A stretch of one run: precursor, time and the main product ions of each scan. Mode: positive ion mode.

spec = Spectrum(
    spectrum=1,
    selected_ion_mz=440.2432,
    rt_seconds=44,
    mz=[129.0647,147.0787,167.0852,169.1381,179.1092,183.1238,193.9847,197.1312,203.0972,212.1465,213.1225,227.1073,229.1483,230.1140,234.9938,244.1255,245.1360,269.2019,285.0102,308.0897,382.1081,389.0043],
    relInt=[0.08,0.12,0.06,0.12,0.07,0.08,0.08,0.13,0.09,0.08,0.06,0.06,0.08,0.19,0.06,1.00,0.06,0.06,0.07,0.08,0.06,0.07]
)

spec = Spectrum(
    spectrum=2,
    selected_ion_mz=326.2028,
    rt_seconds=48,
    mz=[70.0616,98.0551,110.0662,116.0685,120.0530,137.0413,143.1520,149.0300,182.0559,184.1518,213.1215,214.1320,266.0945,292.8982,296.0593],
    relInt=[0.09,0.07,0.05,0.12,0.12,0.09,0.07,0.07,0.11,0.07,1.00,0.05,0.05,0.06,0.07]
)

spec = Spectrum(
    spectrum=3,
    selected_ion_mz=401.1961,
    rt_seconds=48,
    mz=[98.0551,116.0708,127.0883,143.1215,155.0842,169.1266,170.0314,187.0696,201.1158,205.0848,227.0402,234.0666,251.1202,300.1423,301.1812,302.1355,303.1461,310.2755],
    relInt=[0.06,0.10,0.21,0.07,0.15,0.08,0.09,0.06,0.08,0.09,0.06,0.06,0.06,0.06,0.06,1.00,0.05,0.11]
)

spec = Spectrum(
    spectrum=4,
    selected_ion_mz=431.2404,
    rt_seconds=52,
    mz=[86.0952,87.0944,102.0460,157.1286,183.1140,184.1171,185.0870,188.1346,201.1157,209.1215,217.1165,218.1122,227.0881,235.1111,244.1368,266.1983,274.1291,277.0497,298.0696,332.1374,342.1320,344.1747],
    relInt=[0.10,0.14,0.09,0.09,0.09,0.14,0.20,0.16,0.09,0.10,1.00,0.25,0.12,0.08,0.19,0.14,0.15,0.13,0.14,0.15,0.15,0.09]
)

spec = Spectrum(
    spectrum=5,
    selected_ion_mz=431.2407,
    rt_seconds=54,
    mz=[70.0669,102.0525,110.0728,114.0537,142.1242,152.1037,157.1286,173.0618,189.0888,199.0960,209.0846,211.1543,217.1176,218.1299,240.1418,292.0586,296.2347,318.1731,319.1631,340.9187,363.9386,396.8379],
    relInt=[0.07,0.09,0.09,0.08,0.17,0.06,0.08,0.07,0.06,0.12,0.06,0.06,1.00,0.14,0.08,0.07,0.08,0.09,0.07,0.07,0.08,0.06]
)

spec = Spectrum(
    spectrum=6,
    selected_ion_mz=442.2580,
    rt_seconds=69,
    mz=[70.0617,72.0713,86.0922,169.1352,170.0566,173.1208,184.1002,185.1600,203.0916,213.0857,214.0918,227.1174,230.1143,231.0719,256.0638,256.1352,299.0615,301.1263,309.1429,321.0112,329.1824,382.1961],
    relInt=[0.27,0.06,0.09,0.14,0.05,0.07,0.12,0.14,0.08,0.14,0.10,0.06,1.00,0.06,0.05,0.05,0.06,0.05,0.05,0.06,0.13,0.05]
)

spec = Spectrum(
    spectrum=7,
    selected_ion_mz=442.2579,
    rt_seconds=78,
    mz=[70.0617,86.0887,115.0841,130.0734,131.1150,133.0700,183.1459,185.1666,186.1642,197.1314,213.0823,213.1600,224.0442,227.1076,230.1141,231.1138,232.1107,234.0765,244.1427,307.0728,381.1000,413.2191],
    relInt=[0.05,0.11,0.05,0.04,0.05,0.06,0.06,0.25,0.05,0.04,0.24,0.09,0.05,0.04,1.00,0.11,0.07,0.05,0.08,0.07,0.04,0.04]
)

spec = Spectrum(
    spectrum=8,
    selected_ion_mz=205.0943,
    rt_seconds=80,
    mz=[91.0526,103.0532,115.0500,116.0488,117.0605,118.0635,119.0731,120.9628,130.0640,131.0713,132.0792,141.0515,142.0635,143.0730,144.0771,145.0805,146.0602,155.0543,159.0865,160.0749,170.0596,188.0663],
    relInt=[0.08,0.07,0.11,0.08,0.17,1.00,0.08,0.06,0.29,0.13,0.12,0.07,0.28,0.39,0.53,0.05,0.97,0.08,0.11,0.11,0.25,0.27]
)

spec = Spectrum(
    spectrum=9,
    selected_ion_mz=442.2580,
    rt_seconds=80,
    mz=[70.0627,86.0892,87.0497,116.0640,147.0758,167.0855,185.1653,186.1642,189.0759,197.1315,205.1131,212.1033,213.0847,214.1111,230.1138,231.1184,232.1205,244.1324,245.1165,313.1681,353.0056,364.9249],
    relInt=[0.24,0.06,0.06,0.07,0.17,0.05,0.22,0.07,0.07,0.08,0.06,0.07,0.45,0.06,1.00,0.08,0.08,0.16,0.06,0.05,0.04,0.04]
)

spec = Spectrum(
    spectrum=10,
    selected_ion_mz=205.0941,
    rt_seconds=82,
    mz=[91.0490,103.0531,115.0522,116.0502,117.0581,118.0645,119.0634,127.0524,130.0687,132.0782,140.0499,142.0626,143.0722,144.0807,145.0693,146.0589,155.0582,159.0906,160.0968,170.0604,188.0701,193.1424],
    relInt=[0.13,0.06,0.28,0.05,0.26,1.00,0.14,0.05,0.12,0.13,0.05,0.19,0.61,0.39,0.06,0.98,0.10,0.24,0.12,0.30,0.10,0.06]
)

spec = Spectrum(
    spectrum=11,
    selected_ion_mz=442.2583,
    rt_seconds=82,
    mz=[70.0670,86.0921,133.0598,135.0563,147.0757,175.9924,185.1644,186.1728,188.0740,190.0895,200.1409,211.1545,212.0910,213.0872,222.1020,230.1123,234.0667,244.1321,248.1193,313.1453,329.1866,330.1890],
    relInt=[0.09,0.06,0.06,0.06,0.07,0.04,0.26,0.06,0.07,0.04,0.06,0.07,0.06,0.27,0.04,1.00,0.05,0.16,0.06,0.07,0.09,0.04]
)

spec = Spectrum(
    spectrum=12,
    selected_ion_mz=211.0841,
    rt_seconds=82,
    mz=[104.9512,105.0492,117.0549,118.0501,120.0670,138.1554,141.0625,166.0489,167.0607,167.9682,168.0649,169.0733,181.0682,182.0646,183.0935,184.0913,192.0632,196.0606,197.0662,211.0855],
    relInt=[0.04,0.05,0.05,0.06,0.06,0.04,0.07,0.05,0.05,0.07,0.65,0.04,0.05,0.08,0.24,0.16,0.05,0.32,0.07,1.00]
)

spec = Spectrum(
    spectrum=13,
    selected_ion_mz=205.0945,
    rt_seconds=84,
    mz=[91.0559,103.0495,115.0539,116.0531,117.0581,118.0629,119.0670,130.0652,132.0771,142.0645,143.0716,144.0781,145.0879,146.0584,147.0612,159.0901,160.0626,170.0582,174.9874,182.9772,188.0735,189.0657],
    relInt=[0.08,0.06,0.20,0.09,0.31,0.65,0.14,0.23,0.22,0.35,0.48,0.53,0.19,1.00,0.17,0.15,0.06,0.29,0.07,0.06,0.20,0.09]
)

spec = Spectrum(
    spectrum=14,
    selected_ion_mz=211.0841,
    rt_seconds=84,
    mz=[142.9842,150.9582,166.0652,167.0606,168.0662,169.0686,182.0816,183.0900,184.1040,193.0802,196.0614,197.0744,211.0856],
    relInt=[0.09,0.06,0.04,0.07,1.00,0.04,0.11,0.47,0.06,0.07,0.28,0.24,0.83]
)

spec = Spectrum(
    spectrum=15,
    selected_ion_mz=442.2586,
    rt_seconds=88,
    mz=[70.0651,86.0922,115.0842,130.0518,147.0759,151.0882,185.1681,186.1777,197.1282,213.0857,215.1003,230.1134,231.1189,233.0695,244.1246,258.2104,274.1299,302.0785,309.1543,313.9923,314.9418,327.1618],
    relInt=[0.08,0.09,0.03,0.04,0.12,0.04,0.31,0.06,0.04,0.40,0.04,1.00,0.19,0.05,0.11,0.03,0.03,0.04,0.04,0.04,0.05,0.03]
)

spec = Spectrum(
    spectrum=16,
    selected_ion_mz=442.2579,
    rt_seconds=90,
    mz=[70.0622,83.0559,86.0935,87.0530,130.0518,133.0603,147.0723,157.1689,167.0774,185.1606,213.0874,227.0983,230.1128,231.1184,244.1324,299.0727,301.9899,402.1388],
    relInt=[0.29,0.03,0.12,0.05,0.07,0.07,0.04,0.03,0.04,0.15,0.40,0.15,1.00,0.19,0.16,0.04,0.04,0.03]
)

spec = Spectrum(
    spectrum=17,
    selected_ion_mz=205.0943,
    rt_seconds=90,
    mz=[91.0565,92.0529,115.0540,116.0533,117.0645,118.0629,119.0705,130.0630,132.0771,142.0596,142.9846,143.0714,144.0777,145.0748,146.0585,147.0604,159.0846,160.0886,170.0593,171.0556,184.9748,188.0680],
    relInt=[0.13,0.08,0.22,0.12,0.10,1.00,0.09,0.16,0.18,0.30,0.07,0.28,0.34,0.09,0.34,0.18,0.15,0.11,0.22,0.07,0.08,0.20]
)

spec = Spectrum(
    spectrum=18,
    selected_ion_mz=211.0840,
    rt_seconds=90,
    mz=[70.0618,84.9545,97.9922,114.0472,124.0103,130.0372,140.0501,154.0758,168.0698,169.0690,182.0820,183.0888,184.0874,192.0680,193.0807,194.0828,194.9897,196.0646,197.0712,211.0860],
    relInt=[0.04,0.08,0.04,0.07,0.05,0.06,0.04,0.05,0.94,0.17,0.06,0.47,0.06,0.05,0.07,0.04,0.07,0.39,0.27,1.00]
)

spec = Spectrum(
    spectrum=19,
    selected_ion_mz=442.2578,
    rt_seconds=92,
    mz=[70.0649,86.0936,133.0618,173.1208,185.1664,213.0872,230.1132,231.1106,233.0692,244.1284],
    relInt=[0.05,0.10,0.06,0.07,0.13,0.17,1.00,0.11,0.03,0.16]
)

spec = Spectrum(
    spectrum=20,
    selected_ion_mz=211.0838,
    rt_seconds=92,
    mz=[84.9545,85.9621,86.0980,107.0644,121.0423,135.0267,138.1255,156.9771,167.0608,167.1597,168.0674,169.0728,182.0819,183.0918,184.0923,192.0721,194.0827,196.0629,197.0680,211.0866],
    relInt=[0.04,0.03,0.04,0.05,0.04,0.05,0.05,0.03,0.03,0.04,1.00,0.12,0.13,0.23,0.08,0.03,0.03,0.27,0.16,0.49]
)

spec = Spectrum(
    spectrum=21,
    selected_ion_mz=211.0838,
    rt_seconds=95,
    mz=[152.0490,153.0646,167.0660,168.0676,169.0748,174.9876,181.0838,182.0785,183.0933,184.0952,185.0700,192.0721,193.0805,196.0623,197.0689,211.0867],
    relInt=[0.03,0.04,0.04,1.00,0.08,0.04,0.06,0.04,0.22,0.04,0.04,0.04,0.04,0.38,0.26,0.90]
)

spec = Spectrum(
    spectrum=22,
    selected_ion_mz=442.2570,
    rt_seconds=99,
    mz=[70.0611,86.0941,133.0565,147.0836,173.1377,185.1703,213.0851,214.0811,227.1079,230.1141,231.1147,232.1110,233.0682,244.1308,245.1366],
    relInt=[0.15,0.11,0.04,0.04,0.05,0.06,0.29,0.04,0.05,1.00,0.08,0.07,0.11,0.09,0.05]
)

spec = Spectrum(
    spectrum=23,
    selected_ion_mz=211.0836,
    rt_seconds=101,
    mz=[168.0681,169.0704,181.0742,183.0902,184.0938,196.0621,197.0677,211.0863],
    relInt=[1.00,0.14,0.06,0.25,0.06,0.47,0.06,0.75]
)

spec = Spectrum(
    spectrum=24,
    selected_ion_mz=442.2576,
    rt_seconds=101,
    mz=[70.0598,86.0955,130.0518,133.0565,147.0755,166.0984,184.1089,185.1631,186.1844,197.0511,213.0875,221.0302,227.1118,230.1165,231.1152,233.0677,244.1247,329.1942],
    relInt=[0.07,0.05,0.03,0.03,0.18,0.04,0.06,0.18,0.03,0.03,0.22,0.04,0.04,1.00,0.19,0.20,0.19,0.05]
)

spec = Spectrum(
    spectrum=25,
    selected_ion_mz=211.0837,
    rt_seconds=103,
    mz=[168.0679,169.0714,181.0784,182.0830,183.0916,184.0916,193.0738,196.0641,197.0660,211.0865],
    relInt=[0.88,0.13,0.05,0.04,0.45,0.05,0.04,0.38,0.06,1.00]
)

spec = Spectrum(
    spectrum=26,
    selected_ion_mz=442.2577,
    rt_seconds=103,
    mz=[86.0915,116.0366,130.0578,147.0822,167.0772,169.1351,173.1262,174.1286,185.1641,195.1052,198.1117,211.1638,213.1017,227.1013,230.1132,231.1187,233.0672,244.1281,245.1291,329.1890,331.3368,363.0885],
    relInt=[0.18,0.07,0.06,0.06,0.06,0.05,0.07,0.05,0.23,0.05,0.06,0.05,0.07,0.06,1.00,0.06,0.58,0.71,0.05,0.05,0.07,0.07]
)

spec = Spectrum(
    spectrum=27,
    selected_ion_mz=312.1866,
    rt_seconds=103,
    mz=[70.0617,84.0755,91.9611,140.0047,152.0175,167.0690,169.1268,211.0342,213.1257,257.0438,283.1198,296.9267],
    relInt=[0.20,0.12,0.11,0.08,0.09,0.13,0.20,0.08,1.00,0.08,0.10,0.08]
)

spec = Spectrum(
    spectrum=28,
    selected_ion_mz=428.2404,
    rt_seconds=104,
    mz=[70.0670,98.0615,130.0344,137.0116,147.0784,186.1381,197.1315,200.0868,201.0618,203.1006,215.0467,227.1175,233.0732,235.1212,238.0920,244.1269,248.2399,257.1051,269.9244,283.0984,285.1721,358.1981],
    relInt=[0.06,0.07,0.09,0.08,0.16,0.09,0.09,0.07,0.06,0.07,0.14,0.11,0.09,0.10,0.10,1.00,0.08,0.09,0.12,0.08,0.08,0.08]
)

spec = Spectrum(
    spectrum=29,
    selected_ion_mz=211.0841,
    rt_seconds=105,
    mz=[168.0674,169.0734,182.0817,183.0919,196.0633,197.0650,211.0864],
    relInt=[1.00,0.06,0.09,0.24,0.31,0.10,0.50]
)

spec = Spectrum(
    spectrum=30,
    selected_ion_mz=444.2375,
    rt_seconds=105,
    mz=[86.0980,115.0840,130.0489,147.0733,173.1266,213.0817,227.1008,230.1144,231.1109,233.0641,244.1300,245.1275],
    relInt=[0.04,0.03,0.03,0.28,0.21,0.03,0.07,0.21,0.06,0.13,1.00,0.06]
)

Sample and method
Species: Pseudomonas aeruginosa
Acquired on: microTOF LC
Genotype: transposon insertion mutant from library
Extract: ethyl acetate/methanol
Strain: PA14
Title: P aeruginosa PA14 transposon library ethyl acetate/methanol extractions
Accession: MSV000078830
